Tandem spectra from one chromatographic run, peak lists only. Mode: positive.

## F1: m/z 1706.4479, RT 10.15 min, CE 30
> 117.207;14
> 122.517;13
> 129.205;13
> 131.260;15
> 155.665;13
> 304.229;37
> 382.476;13
> 449.029;15
> 710.905;15
> 724.817;14
> 746.964;17
> 851.704;53
> 852.706;67
> 877.713;87
> 878.720;100
> 903.739;30
> 904.748;18
> 913.673;15

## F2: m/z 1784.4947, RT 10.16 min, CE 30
> 100.651;7
> 304.193;20
> 304.234;11
> 390.581;6
> 463.883;6
> 711.893;8
> 877.723;51
> 878.734;43
> 903.742;82
> 904.574;7
> 904.747;81
> 929.756;81
> 930.757;100
> 955.757;14
> 956.767;13
> 1217.349;6
> 1268.785;6
> 1770.781;7

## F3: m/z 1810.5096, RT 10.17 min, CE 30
> 81.070;5
> 83.086;5
> 95.086;8
> 304.182;11
> 304.224;33
> 605.760;6
> 647.498;7
> 649.512;7
> 714.017;7
> 877.720;7
> 878.732;8
> 903.739;74
> 904.746;75
> 929.758;92
> 930.761;100
> 955.770;31
> 956.758;11
> 1656.455;6

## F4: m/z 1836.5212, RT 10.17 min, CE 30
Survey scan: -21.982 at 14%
> 102.850;3
> 102.906;3
> 103.303;3
> 109.291;3
> 133.478;3
> 155.718;3
> 304.189;5
> 304.229;7
> 316.616;3
> 557.945;3
> 649.508;5
> 710.835;4
> 903.740;19
> 929.755;100
> 953.752;6
> 954.760;4
> 955.777;29
> 1123.664;4

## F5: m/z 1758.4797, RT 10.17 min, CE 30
> 81.070;11
> 105.069;9
> 251.289;9
> 304.220;42
> 851.705;17
> 852.704;14
> 877.717;46
> 878.718;49
> 903.742;92
> 904.741;95
> 929.760;74
> 930.761;100

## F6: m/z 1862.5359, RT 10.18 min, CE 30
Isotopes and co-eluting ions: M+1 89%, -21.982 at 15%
> 75.176;7
> 98.427;7
> 115.041;7
> 304.225;27
> 355.119;7
> 434.419;7
> 675.538;7
> 710.865;9
> 929.754;72
> 930.756;13
> 953.750;11
> 954.748;12
> 955.771;100
> 1382.726;7

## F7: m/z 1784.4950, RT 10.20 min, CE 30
> 81.070;7
> 95.086;6
> 139.086;4
> 304.219;25
> 355.258;5
> 647.495;6
> 649.519;5
> 713.845;7
> 877.727;57
> 878.729;61
> 903.740;75
> 904.745;65
> 929.756;92
> 930.760;100
> 955.762;5
> 956.772;11
> 970.168;4
> 1416.743;5

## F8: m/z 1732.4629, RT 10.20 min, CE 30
> 74.175;4
> 81.070;5
> 95.637;6
> 116.617;5
> 236.422;5
> 304.208;24
> 305.234;5
> 437.624;5
> 639.090;5
> 877.723;92
> 878.729;100
> 903.742;11
> 904.735;32

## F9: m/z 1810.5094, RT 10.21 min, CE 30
> 95.085;4
> 103.414;3
> 304.212;17
> 364.961;3
> 621.485;3
> 647.498;11
> 648.503;3
> 649.521;3
> 673.514;4
> 877.719;22
> 878.731;20
> 903.740;79
> 904.745;77
> 929.543;3
> 929.756;98
> 930.761;100
> 955.773;39
> 956.780;39

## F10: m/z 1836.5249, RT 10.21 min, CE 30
> 81.070;6
> 83.086;4
> 93.070;6
> 95.086;7
> 109.101;5
> 121.101;4
> 121.570;3
> 304.219;16
> 372.275;3
> 647.500;4
> 903.740;38
> 904.745;40
> 929.756;100
> 930.760;85
> 955.770;64
> 956.773;65
> 1042.398;4
> 1555.495;4

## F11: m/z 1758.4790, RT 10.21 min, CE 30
> 100.523;3
> 108.776;3
> 304.206;18
> 382.474;3
> 599.494;3
> 621.482;12
> 622.490;4
> 638.141;3
> 714.066;3
> 724.012;3
> 877.724;71
> 878.729;66
> 903.741;85
> 904.555;4
> 904.745;100
> 1143.624;3

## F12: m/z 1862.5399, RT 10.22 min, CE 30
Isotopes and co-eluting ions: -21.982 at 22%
> 78.172;4
> 95.169;4
> 95.437;4
> 300.978;4
> 304.194;8
> 425.326;5
> 442.021;4
> 649.512;5
> 673.508;8
> 710.837;8
> 929.757;71
> 930.761;86
> 955.777;77
> 955.985;8
> 956.775;100
> 981.775;6
> 1131.792;4
> 1572.669;5

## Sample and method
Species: Homo sapiens
MS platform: Thermo Q Exactive HF hybrid Orbitrap
Sample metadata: method: reversed phase C18, positive mode; material: iPSC-derived cardiomyocytes; genotype: HADHA mutant; mass range: highmz; treatment: fatty acid supplementation; time: 12 days
Project: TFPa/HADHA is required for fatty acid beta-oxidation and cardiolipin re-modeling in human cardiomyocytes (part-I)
